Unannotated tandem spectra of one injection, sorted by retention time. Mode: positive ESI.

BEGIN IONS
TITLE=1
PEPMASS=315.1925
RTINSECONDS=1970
315.193 100
279.233 13
269.791 11
288.139 11
294.924 11
295.245 10
299.202 10
173.138 9
274.928 9
300.890 9
205.120 9
228.990 9
270.105 9
280.250 9
252.075 9
255.163 9
121.000 8
149.098 8
188.896 8
256.155 8
270.078 8
293.154 8
105.072 8
248.149 8
257.086 8
266.953 8
104.110 8
167.089 8
END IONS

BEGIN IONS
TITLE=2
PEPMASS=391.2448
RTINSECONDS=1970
391.246 100
381.174 18
320.122 17
324.063 17
303.126 17
388.254 17
288.696 17
311.203 16
374.020 16
373.233 15
300.904 15
329.123 15
307.188 14
331.151 14
380.782 13
346.045 12
352.857 12
378.019 12
209.053 12
259.294 12
271.135 12
140.981 12
314.834 12
251.021 11
272.920 11
328.121 11
371.239 11
382.188 11
END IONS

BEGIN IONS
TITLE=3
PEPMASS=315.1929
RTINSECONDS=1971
315.193 100
112.994 7
306.140 7
216.105 7
299.915 7
200.886 7
290.050 7
313.238 6
174.026 6
254.992 6
271.853 6
279.232 6
281.143 6
173.133 6
313.179 6
246.785 6
292.147 6
54.047 6
212.924 6
216.968 6
168.083 5
220.085 5
241.134 5
295.180 5
184.067 5
192.958 5
227.092 5
280.140 5
END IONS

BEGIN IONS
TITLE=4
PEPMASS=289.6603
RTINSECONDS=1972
210.971 100
124.999 96
133.099 87
219.172 82
112.995 79
184.074 77
203.157 62
232.937 61
137.016 58
201.174 57
178.106 55
194.078 54
281.209 54
281.256 54
213.113 53
183.115 52
280.739 50
230.090 49
275.991 49
253.115 48
167.109 47
199.053 47
260.760 47
129.946 46
148.036 46
158.039 46
165.064 46
210.923 46
END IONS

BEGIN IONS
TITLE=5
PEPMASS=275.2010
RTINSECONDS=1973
275.198 100
169.041 65
50.015 64
257.092 60
173.091 59
216.922 58
273.103 58
212.135 57
229.185 57
235.958 57
105.074 56
94.075 55
149.074 55
178.999 54
182.038 54
212.916 54
271.181 54
157.098 48
185.131 48
146.925 45
170.965 45
219.182 45
120.091 44
194.910 44
198.946 44
254.062 44
215.074 43
124.040 42
END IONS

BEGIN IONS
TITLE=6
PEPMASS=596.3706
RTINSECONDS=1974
596.372 100
184.075 65
298.322 37
173.012 33
178.058 31
435.771 29
545.281 28
547.927 26
315.212 25
477.714 25
285.175 25
104.114 24
125.114 24
163.074 22
543.124 22
124.999 22
388.708 22
581.246 22
106.112 21
302.102 21
455.759 21
374.982 21
594.248 21
337.098 20
448.759 20
579.260 20
458.067 20
184.169 19
END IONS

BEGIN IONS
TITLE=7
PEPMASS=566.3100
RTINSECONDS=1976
566.306 100
104.107 74
298.313 35
475.218 33
476.217 33
518.256 33
520.269 33
519.255 32
457.214 31
500.266 28
270.919 27
524.695 26
538.134 26
343.058 26
357.189 26
425.187 26
541.290 26
473.812 26
180.962 25
487.686 25
210.966 25
338.967 25
254.991 24
392.703 23
488.226 23
509.302 23
402.774 22
563.384 22
END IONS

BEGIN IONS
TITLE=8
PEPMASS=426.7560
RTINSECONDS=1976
184.073 100
426.758 83
270.160 60
240.104 51
424.707 51
301.228 41
278.790 39
392.171 39
331.187 38
353.203 36
389.268 36
425.199 36
369.265 35
331.150 34
136.924 33
104.107 33
259.797 33
303.677 33
417.150 33
323.139 32
191.185 31
124.080 31
162.948 30
267.180 30
301.128 30
351.863 30
314.196 30
163.153 29
END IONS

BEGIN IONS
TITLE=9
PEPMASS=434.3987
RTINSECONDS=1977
137.061 100
434.399 59
389.254 44
380.351 43
255.096 41
413.907 41
399.778 39
139.072 38
355.207 38
421.275 38
330.832 36
138.988 35
291.168 35
389.395 34
369.128 33
388.179 33
390.344 33
414.279 33
247.085 31
352.229 31
385.184 31
125.052 30
233.156 30
375.949 30
228.981 29
229.074 29
295.084 29
350.183 29
END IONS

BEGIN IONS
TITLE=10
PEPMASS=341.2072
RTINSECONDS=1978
339.191 100
322.654 54
341.212 53
322.152 45
201.008 36
227.096 33
232.122 32
251.147 31
262.133 30
171.118 29
191.042 29
131.000 29
297.200 28
313.164 27
287.133 27
339.152 27
183.172 26
245.104 25
262.178 25
104.120 24
158.993 24
337.201 24
331.194 23
332.216 23
121.074 23
170.993 23
179.138 23
332.027 23
END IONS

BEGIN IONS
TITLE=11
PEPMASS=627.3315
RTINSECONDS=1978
627.339 100
447.274 52
499.809 24
287.167 22
520.849 22
534.629 22
552.644 22
444.778 21
522.341 21
353.200 20
589.142 20
600.565 20
362.422 20
101.058 19
407.767 19
447.197 18
584.295 18
481.303 18
240.095 18
200.999 17
552.813 17
315.199 17
484.358 17
487.300 17
177.157 16
448.282 16
482.380 16
145.065 16
END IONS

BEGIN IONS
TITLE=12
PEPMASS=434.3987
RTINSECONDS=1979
434.400 100
137.059 84
389.342 64
337.203 49
180.959 44
281.159 38
368.051 38
390.341 36
338.890 36
136.100 35
151.076 35
388.121 35
392.250 35
408.747 35
158.109 33
241.082 32
427.257 32
311.203 31
371.838 31
239.984 30
334.805 30
282.174 28
104.103 28
184.069 28
325.116 28
370.198 28
272.877 27
296.059 27
END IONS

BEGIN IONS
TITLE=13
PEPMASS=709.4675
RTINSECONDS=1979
709.470 100
674.874 35
104.107 30
687.436 30
287.306 29
681.494 25
667.064 24
347.219 24
376.350 24
404.352 24
351.204 23
298.116 23
361.143 23
513.107 23
556.190 23
557.105 23
685.435 23
485.208 22
551.775 22
707.845 22
250.256 22
547.159 22
563.814 22
575.382 22
707.803 22
233.159 21
339.190 21
472.776 21
END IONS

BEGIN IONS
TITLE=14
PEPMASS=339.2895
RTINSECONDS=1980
337.237 100
143.017 75
337.181 73
241.126 69
308.884 65
196.178 59
127.071 58
207.136 58
283.070 58
263.138 56
257.864 53
322.150 53
161.961 52
104.106 51
134.093 50
154.931 50
176.140 50
219.150 50
337.102 50
145.098 48
156.042 48
201.016 48
296.148 47
335.381 47
185.134 45
299.164 45
324.224 44
332.034 44
END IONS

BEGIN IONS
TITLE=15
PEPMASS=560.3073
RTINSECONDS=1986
560.313 100
104.106 27
475.209 27
504.341 23
539.292 22
337.210 22
547.983 22
548.248 21
501.231 21
428.758 20
540.303 20
540.827 20
518.247 20
528.808 20
343.073 19
264.007 19
339.931 19
457.203 19
123.083 18
349.114 18
289.115 18
354.278 18
542.549 18
557.790 18
184.071 17
339.288 17
505.436 17
416.736 16
END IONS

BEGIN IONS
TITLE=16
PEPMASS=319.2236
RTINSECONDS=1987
319.227 100
317.213 46
139.025 14
162.947 14
282.181 13
259.172 13
281.783 12
193.165 12
301.223 12
280.329 11
256.152 11
299.099 11
184.069 11
288.145 10
218.200 10
270.939 10
281.236 10
184.094 10
301.196 10
167.107 9
136.116 9
106.907 9
145.089 9
185.134 8
280.229 8
192.891 8
213.133 8
298.954 8
END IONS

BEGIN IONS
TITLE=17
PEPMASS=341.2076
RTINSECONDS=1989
341.205 100
339.198 42
150.046 28
322.878 27
198.052 26
323.206 25
222.111 25
128.028 23
274.918 23
135.076 20
210.966 20
238.897 20
277.221 20
318.167 20
172.111 20
184.112 20
217.127 20
339.110 20
136.930 20
282.154 19
301.214 19
323.919 19
303.230 19
162.942 18
167.081 18
186.134 18
312.330 17
228.148 17
END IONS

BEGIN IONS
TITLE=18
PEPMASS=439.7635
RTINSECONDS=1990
430.756 100
184.072 83
281.157 77
434.266 74
210.965 71
290.159 71
410.253 52
357.176 47
358.186 47
430.870 47
163.021 46
243.978 46
339.163 44
339.205 44
284.303 43
396.258 43
128.984 43
436.769 43
235.119 42
201.163 40
288.108 40
339.215 40
254.982 40
375.191 40
260.031 39
340.224 39
373.222 39
136.927 38
END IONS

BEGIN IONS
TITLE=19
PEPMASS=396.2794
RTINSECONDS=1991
396.282 100
305.162 30
195.104 28
307.143 27
394.256 26
145.859 23
299.088 23
340.136 23
296.302 23
272.148 22
381.247 22
289.680 21
384.824 21
231.153 20
258.865 20
122.061 19
370.210 19
377.973 19
283.887 19
393.251 19
375.190 18
290.863 18
308.112 17
270.137 17
305.367 17
129.067 17
275.192 17
394.763 16
END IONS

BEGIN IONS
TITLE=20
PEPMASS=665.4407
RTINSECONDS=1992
665.442 100
184.071 17
522.354 16
272.027 15
620.359 15
104.115 14
520.858 14
130.881 14
611.110 14
504.305 13
500.311 13
524.814 13
206.050 13
475.216 13
490.783 13
495.288 13
197.122 13
282.181 13
409.689 13
508.759 13
319.222 12
517.260 12
262.039 12
524.381 12
239.100 12
286.999 12
306.251 12
395.973 12
END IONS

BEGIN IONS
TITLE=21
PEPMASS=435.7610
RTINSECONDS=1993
435.760 100
266.283 76
213.083 68
150.056 66
278.142 61
385.188 56
342.127 52
412.746 52
426.726 52
367.180 51
399.348 50
281.169 47
290.693 46
332.136 46
228.990 45
351.181 45
119.084 43
211.062 42
290.185 42
137.062 41
275.043 41
290.153 41
318.167 41
416.902 41
339.289 41
369.158 40
END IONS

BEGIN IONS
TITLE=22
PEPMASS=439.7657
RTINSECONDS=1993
184.071 100
438.233 60
281.158 59
290.162 55
357.171 54
339.219 53
414.700 47
147.118 39
240.033 39
348.918 39
193.189 38
113.061 37
150.061 37
303.171 37
335.198 37
411.793 37
158.041 37
266.300 37
281.199 37
149.033 36
298.050 36
396.143 35
166.991 35
240.106 34
291.178 34
288.125 33
133.105 33
192.960 33
END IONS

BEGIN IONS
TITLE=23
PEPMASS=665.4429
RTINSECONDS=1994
665.440 100
184.072 29
645.638 19
169.116 16
541.327 15
243.037 15
522.348 14
448.106 13
412.314 13
370.152 13
507.232 13
532.469 13
445.738 12
202.148 12
448.670 12
442.273 12
544.324 12
393.231 12
90.065 11
439.783 11
502.333 11
661.507 11
351.177 11
121.079 11
291.165 11
317.193 11
423.409 11
575.282 11
END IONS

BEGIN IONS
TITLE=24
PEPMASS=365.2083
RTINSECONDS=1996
281.153 100
295.276 58
347.190 55
234.106 54
351.251 53
163.092 52
181.030 52
227.069 52
241.076 52
221.018 51
336.909 51
197.092 50
346.253 50
230.941 48
329.387 47
217.033 45
259.810 45
290.178 45
339.176 45
207.074 44
112.990 43
356.058 43
322.753 42
362.414 42
282.127 41
323.193 41
302.906 41
201.008 40
END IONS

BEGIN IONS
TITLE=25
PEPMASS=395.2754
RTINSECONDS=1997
395.276 100
339.322 14
393.225 12
337.204 11
393.260 10
59.059 8
320.197 8
392.259 8
329.202 8
137.083 7
310.144 7
210.968 6
353.223 6
366.157 6
157.999 6
354.199 6
165.084 6
321.793 6
340.180 6
211.071 6
215.179 6
313.210 6
357.937 6
392.179 6
104.106 6
143.088 6
289.210 6
351.330 6
END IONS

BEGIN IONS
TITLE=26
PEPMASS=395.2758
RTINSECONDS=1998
395.276 100
184.072 15
339.328 15
165.010 12
239.934 11
232.937 11
337.202 11
173.135 11
105.981 11
243.090 11
146.022 10
259.092 10
169.994 10
357.091 10
372.210 9
98.977 9
192.828 9
315.855 9
357.204 9
116.986 9
284.897 9
313.062 9
375.252 9
124.997 9
168.818 9
181.097 9
161.135 9
319.165 9
END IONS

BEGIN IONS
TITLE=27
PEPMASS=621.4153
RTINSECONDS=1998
621.417 100
324.113 18
376.227 16
281.156 16
290.144 16
326.092 15
156.035 15
555.125 15
162.957 14
187.120 14
466.797 14
596.410 14
543.258 14
385.277 13
603.259 13
104.108 13
173.065 13
405.685 13
436.798 13
601.399 13
222.102 13
483.221 13
342.201 12
596.687 12
199.019 12
329.176 12
364.082 12
593.809 12
END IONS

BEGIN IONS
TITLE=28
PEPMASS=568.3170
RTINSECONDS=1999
426.829 100
533.935 97
278.153 92
552.397 86
361.684 84
544.302 84
489.709 80
287.134 79
508.777 79
536.567 79
374.177 77
445.743 77
508.521 77
50.024 75
197.079 75
307.272 75
427.269 72
136.074 69
215.080 69
460.279 69
402.726 68
302.099 66
560.923 65
329.181 63
225.165 62
249.084 62
434.759 62
243.205 61
END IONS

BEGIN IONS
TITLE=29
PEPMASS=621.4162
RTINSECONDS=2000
621.418 100
133.089 19
331.158 16
167.032 16
601.789 16
619.399 16
296.172 15
618.499 15
184.068 15
330.196 15
577.832 14
328.809 13
389.140 13
605.307 13
412.884 13
451.197 13
385.176 13
506.335 13
582.474 13
613.330 13
370.022 13
465.247 13
483.387 12
605.141 12
331.190 12
444.689 12
504.363 12
522.329 12
END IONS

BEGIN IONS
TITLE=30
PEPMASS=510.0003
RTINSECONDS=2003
184.075 100
442.841 32
159.119 31
185.050 30
138.068 30
366.317 30
390.829 30
282.876 28
268.235 28
339.307 28
349.201 28
488.262 28
230.078 27
345.173 27
338.898 27
341.304 27
497.260 27
292.035 26
475.175 26
508.253 26
183.905 26
348.681 26
452.250 26
433.752 25
151.152 24
443.156 24
444.099 24
462.865 24
END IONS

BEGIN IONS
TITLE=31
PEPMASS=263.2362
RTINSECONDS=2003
263.234 100
141.057 51
229.906 46
243.888 46
203.923 45
261.133 45
248.121 44
239.042 43
208.139 42
198.994 38
201.123 38
223.099 38
260.198 38
244.936 37
251.091 37
200.960 36
261.226 36
64.964 35
162.942 35
217.150 34
250.137 32
183.843 31
212.924 28
178.989 26
167.086 21
49.998 13
220.150 12
248.943 9
END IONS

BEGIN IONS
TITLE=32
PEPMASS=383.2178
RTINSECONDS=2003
383.222 100
362.869 42
268.056 36
353.190 36
196.112 32
143.086 29
348.035 29
247.073 27
366.142 27
283.184 27
327.185 27
136.930 26
321.394 26
363.077 26
183.121 25
345.166 25
190.946 25
318.281 25
322.086 24
146.106 23
147.122 23
317.175 23
353.223 23
290.189 22
267.174 21
247.020 21
373.067 21
199.148 20
END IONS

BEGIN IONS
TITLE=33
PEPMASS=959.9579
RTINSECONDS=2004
959.961 100
649.176 40
391.152 37
507.500 36
796.699 35
390.668 34
545.361 34
801.045 30
667.327 30
948.881 30
771.255 29
342.308 28
357.990 27
255.201 26
485.752 26
607.287 26
956.494 26
595.741 25
185.083 24
265.995 24
314.091 24
901.139 24
118.852 23
484.219 22
957.975 22
275.984 22
283.000 22
698.500 22
END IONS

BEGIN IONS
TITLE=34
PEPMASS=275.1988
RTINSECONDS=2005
275.198 100
269.928 86
156.035 79
97.033 70
195.144 63
221.927 63
252.103 63
147.125 62
234.957 60
116.980 58
152.992 58
176.118 58
214.920 58
218.148 57
233.150 57
93.073 56
114.000 56
143.045 56
176.029 52
189.971 52
157.040 50
240.144 50
149.091 49
213.011 49
155.102 48
236.955 46
119.013 45
152.110 45
END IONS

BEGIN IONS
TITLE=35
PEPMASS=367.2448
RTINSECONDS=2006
367.245 100
365.210 23
140.142 21
300.883 19
355.150 14
256.977 14
364.875 14
187.049 13
282.178 13
322.264 13
324.313 13
143.021 13
190.056 13
302.140 13
364.309 13
347.260 12
199.148 12
329.892 12
278.152 12
338.762 12
213.112 12
321.120 12
131.084 11
140.988 11
215.185 11
83.979 11
351.285 11
244.130 11
END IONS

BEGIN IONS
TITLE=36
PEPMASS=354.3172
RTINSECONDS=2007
331.298 100
347.215 72
354.319 66
337.204 65
337.282 65
115.056 63
332.310 50
193.145 49
313.287 49
274.911 48
127.093 47
170.999 47
215.089 47
325.238 47
280.076 44
337.124 44
263.242 44
160.053 42
245.235 41
295.088 40
113.076 39
249.128 39
311.234 39
317.205 39
352.207 39
110.994 38
277.204 38
311.178 38
END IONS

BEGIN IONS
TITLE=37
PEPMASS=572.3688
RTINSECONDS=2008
572.369 100
184.074 66
125.003 49
570.825 47
570.361 41
426.813 32
309.871 29
326.182 27
364.868 26
569.420 26
478.937 25
162.942 24
298.315 24
566.874 24
151.037 24
337.215 24
441.808 24
277.231 23
371.160 23
430.758 23
104.108 23
274.905 22
427.343 22
434.267 22
529.101 22
264.262 22
321.208 22
409.154 22
END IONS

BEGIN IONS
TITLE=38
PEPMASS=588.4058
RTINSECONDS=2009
588.411 100
319.223 90
560.415 65
204.090 43
466.255 38
216.983 37
437.238 37
311.126 35
339.220 35
377.169 35
194.045 34
413.247 33
581.064 33
338.070 32
199.145 32
389.340 32
290.097 31
307.153 30
457.795 30
569.728 30
384.146 29
426.763 29
450.133 29
361.158 28
486.356 28
584.791 28
586.282 28
190.139 27
END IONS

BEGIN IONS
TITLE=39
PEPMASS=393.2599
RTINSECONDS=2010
393.260 100
136.931 28
391.247 19
236.071 19
182.932 18
375.178 18
216.041 17
360.697 17
368.287 17
335.417 16
184.076 15
285.071 15
167.037 15
263.106 15
357.178 15
220.067 14
341.355 14
353.204 14
337.222 14
377.049 14
317.180 13
136.937 13
380.269 13
154.946 12
373.229 12
214.121 12
347.694 12
336.201 12
END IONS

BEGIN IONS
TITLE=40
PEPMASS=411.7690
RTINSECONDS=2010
337.207 100
146.115 61
344.866 34
411.772 33
177.162 30
384.715 30
392.013 30
398.212 29
294.149 29
339.218 28
131.002 27
355.248 27
271.115 27
341.211 27
349.205 27
386.891 27
319.183 25
340.220 25
353.223 25
402.251 25
390.275 25
345.222 24
361.971 24
370.148 24
405.204 24
186.077 24
318.749 23
355.105 23
END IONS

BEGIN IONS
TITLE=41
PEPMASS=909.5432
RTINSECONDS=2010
283.026 100
909.543 73
547.075 34
649.516 34
265.004 30
130.163 29
628.554 29
634.773 29
900.929 29
340.290 28
842.612 28
615.316 27
777.320 27
857.806 26
174.129 26
385.281 26
184.069 25
203.049 25
488.820 25
862.735 25
731.933 24
567.793 24
630.536 24
865.577 24
475.248 23
673.604 23
883.327 23
358.144 23
END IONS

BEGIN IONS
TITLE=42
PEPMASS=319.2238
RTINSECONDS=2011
319.225 100
317.196 11
284.189 9
281.913 9
293.678 8
296.701 7
301.212 7
270.922 7
242.062 7
187.823 6
184.077 6
132.965 6
300.155 6
138.142 6
267.089 6
279.234 6
291.895 6
52.010 6
142.076 6
231.101 6
168.106 5
230.754 5
250.117 5
317.224 5
297.138 5
150.976 5
247.952 5
185.050 5
END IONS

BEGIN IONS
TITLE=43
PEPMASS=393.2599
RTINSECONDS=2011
393.259 100
357.178 22
136.933 22
247.016 21
350.276 15
350.019 15
366.876 15
284.101 14
245.122 13
200.050 13
275.125 13
283.087 13
387.147 13
347.745 12
313.142 12
329.271 12
333.155 12
308.130 12
332.698 12
249.124 11
286.100 11
131.073 11
368.287 11
154.941 11
188.027 11
349.164 11
163.112 10
377.269 10
END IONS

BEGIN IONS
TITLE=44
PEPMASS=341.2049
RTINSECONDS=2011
341.205 100
192.107 21
325.069 21
233.897 20
199.002 19
313.185 19
255.125 16
301.200 16
186.006 16
221.089 16
228.109 16
323.206 16
339.381 16
228.977 16
231.125 16
320.734 15
336.011 15
336.200 15
339.216 15
339.187 15
289.264 14
272.959 13
327.188 13
216.058 12
302.216 12
314.880 12
211.157 12
324.259 10
END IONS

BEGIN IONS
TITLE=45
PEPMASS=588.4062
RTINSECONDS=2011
588.408 100
319.222 51
438.279 46
104.106 43
426.319 42
184.074 40
389.050 40
284.876 40
320.237 37
219.171 35
439.266 34
263.183 34
493.289 34
409.234 33
441.750 33
261.216 32
442.239 32
554.371 32
577.970 32
363.824 31
539.778 31
233.095 31
411.765 31
506.353 31
239.146 30
351.218 30
566.774 30
333.228 29
END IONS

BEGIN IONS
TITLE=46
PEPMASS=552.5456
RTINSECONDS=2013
289.153 100
290.166 37
170.155 28
307.181 25
552.551 24
373.185 23
233.090 20
420.276 16
196.125 15
399.205 15
175.156 14
184.075 14
443.126 14
528.008 14
286.187 14
185.080 13
530.186 13
287.204 12
290.195 12
265.159 12
319.190 12
550.766 11
189.038 11
406.206 11
413.830 11
549.842 11
137.094 11
337.168 11
END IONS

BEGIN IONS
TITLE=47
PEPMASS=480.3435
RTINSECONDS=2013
480.341 100
417.370 83
137.062 49
184.082 45
405.741 29
398.490 26
193.063 26
212.115 22
298.095 22
428.182 21
275.102 21
397.344 21
409.250 21
317.175 20
251.157 20
324.163 20
340.296 20
307.174 19
372.751 19
439.358 18
440.346 18
392.750 18
339.287 18
359.199 18
446.310 18
191.155 17
374.173 17
437.047 17
END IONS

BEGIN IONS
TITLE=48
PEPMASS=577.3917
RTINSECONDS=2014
577.392 100
575.378 10
341.223 9
267.125 9
563.932 9
210.046 9
351.207 9
382.853 9
227.061 8
135.118 8
357.173 8
420.781 8
525.283 8
104.112 7
283.224 7
358.016 7
381.841 7
429.285 7
308.067 7
405.268 7
554.811 7
340.118 7
557.320 7
334.187 7
398.859 7
405.336 7
412.265 7
310.178 7
END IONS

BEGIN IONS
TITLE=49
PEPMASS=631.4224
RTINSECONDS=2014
631.427 100
335.190 54
353.199 36
318.187 30
367.248 28
532.735 27
437.846 25
367.189 24
166.126 24
628.543 24
333.387 23
317.178 22
164.114 21
595.366 21
333.195 21
156.092 21
108.088 20
173.112 20
319.037 20
354.203 19
365.257 19
426.266 19
519.306 19
281.199 19
366.964 19
457.288 19
519.560 19
618.280 19
END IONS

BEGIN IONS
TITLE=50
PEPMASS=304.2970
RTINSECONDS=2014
304.297 100
216.136 50
245.116 45
164.002 39
136.929 37
225.165 36
264.181 35
289.200 35
112.989 34
232.946 34
247.905 34
212.236 33
240.048 32
107.081 31
189.172 31
279.230 31
233.080 29
287.234 29
225.061 29
89.034 28
104.108 28
219.861 28
284.219 28
243.211 27
250.205 27
151.103 26
161.128 26
257.124 26
END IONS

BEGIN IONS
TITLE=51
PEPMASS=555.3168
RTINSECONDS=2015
289.156 100
307.160 23
177.031 19
233.092 19
293.213 14
279.237 13
290.157 12
291.159 11
170.151 10
553.541 10
552.546 9
195.040 9
370.872 9
136.074 8
288.928 8
426.327 8
381.255 8
534.003 8
488.301 8
421.005 7
416.183 7
99.108 7
177.117 7
394.996 7
245.063 7
287.845 7
437.151 7
341.178 7
END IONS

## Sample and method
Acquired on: maXis
Sample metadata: run type: medium control; material: plant feed; dose: 10 mg per 100 uL
Title: Autism MIA mouse model 20140808
